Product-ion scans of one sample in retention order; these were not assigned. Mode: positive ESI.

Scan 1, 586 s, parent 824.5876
<peaks>
824.5821, 4
807.5799, 6
806.5577, 6
789.5572, 100
789.4901, 4
771.5444, 10
753.5300, 4
491.3345, 6
429.3054, 4
343.2553, 8
225.1477, 3
</peaks>

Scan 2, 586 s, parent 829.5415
<peaks>
829.5494, 100
812.5929, 2
811.5465, 23
587.3721, 3
492.4096, 2
</peaks>

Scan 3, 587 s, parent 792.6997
<peaks>
739.5298, 4
463.3888, 5
455.3462, 14
455.3052, 6
437.3613, 25
429.3754, 40
411.3707, 6
393.3503, 3
338.3419, 100
321.3177, 12
312.3274, 4
303.3036, 10
257.2133, 9
255.1909, 6
135.1171, 3
</peaks>

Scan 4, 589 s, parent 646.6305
<peaks>
629.4489, 6
611.5758, 5
611.5490, 4
611.5012, 3
611.4747, 5
593.4967, 5
593.4399, 4
335.3090, 11
334.3069, 19
312.3283, 100
311.2553, 3
</peaks>

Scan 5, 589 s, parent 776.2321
<peaks>
776.2319, 35
741.5550, 4
741.1976, 8
723.5259, 4
519.1389, 8
503.1067, 21
445.1168, 40
429.0887, 48
415.0385, 8
389.1161, 3
371.1021, 73
355.0706, 100
341.0170, 34
326.9700, 3
297.0813, 14
281.0521, 46
267.0009, 23
223.0654, 11
207.0340, 4
149.0451, 3
147.0635, 5
73.0478, 6
</peaks>

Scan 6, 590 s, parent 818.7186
<peaks>
818.7175, 7
801.5942, 4
800.6431, 4
783.5260, 4
765.5537, 4
719.5831, 5
629.4868, 9
507.4053, 6
507.3870, 7
491.3763, 4
463.4063, 5
463.3781, 24
338.3427, 100
321.3156, 13
303.3048, 8
283.2347, 6
283.2224, 7
255.1970, 9
95.0850, 3
</peaks>

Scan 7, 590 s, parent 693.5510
<peaks>
693.5496, 100
675.5554, 3
675.5208, 3
665.5632, 6
665.5407, 4
580.4667, 43
562.4554, 10
534.4625, 5
467.3849, 17
466.4023, 7
449.3756, 55
427.2985, 5
421.3777, 32
403.3692, 4
358.2681, 11
336.2919, 3
312.3248, 25
245.1865, 70
227.1756, 12
200.1649, 3
199.1808, 9
132.1010, 4
86.0981, 34
</peaks>

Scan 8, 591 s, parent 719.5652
<peaks>
719.5654, 5
715.5155, 4
702.6233, 48
684.6090, 26
666.6018, 100
665.5974, 3
402.3559, 20
401.3541, 8
385.3299, 24
384.3246, 11
</peaks>

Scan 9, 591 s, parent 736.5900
<peaks>
736.6008, 73
719.6295, 14
719.5644, 100
719.5374, 41
718.5689, 22
701.5730, 7
691.5862, 4
691.5659, 5
683.5885, 11
666.6034, 18
606.5157, 10
606.4811, 18
561.4486, 12
492.4333, 5
475.3880, 52
451.3410, 4
447.3978, 10
447.3765, 6
427.3023, 5
427.2722, 4
402.3371, 4
401.3515, 8
401.3263, 4
385.3525, 9
385.3307, 29
385.3090, 5
384.3277, 18
384.2765, 4
358.2661, 9
356.3047, 10
245.1861, 43
227.1728, 9
199.1801, 7
105.0681, 3
95.0876, 4
86.0994, 16
</peaks>

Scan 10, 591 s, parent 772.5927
<peaks>
772.5991, 5
737.5626, 11
719.5526, 6
693.5439, 100
665.5485, 7
580.4634, 21
562.4413, 8
467.3812, 7
466.3962, 4
449.3695, 16
421.3766, 12
409.3610, 3
358.2770, 9
295.2267, 4
245.1870, 35
227.1762, 3
199.1819, 5
86.0981, 9
80.0509, 9
</peaks>

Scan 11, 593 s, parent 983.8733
<peaks>
983.8716, 93
966.8621, 3
965.9083, 8
965.8439, 30
947.8421, 5
683.6143, 8
683.5880, 6
666.5920, 4
665.5948, 100
665.5482, 4
401.3557, 23
384.3230, 20
</peaks>

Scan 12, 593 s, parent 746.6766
<peaks>
701.6213, 51
683.6078, 21
666.5876, 4
665.5961, 100
401.3519, 31
384.3270, 48
367.3062, 4
355.2972, 5
</peaks>

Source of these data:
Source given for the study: unidentified soil organisms
Acquired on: TripleTOF 5600
Material: soil
Method: positive mode, TripleTOF 5600
Project: Nitrogen deposition soil samples
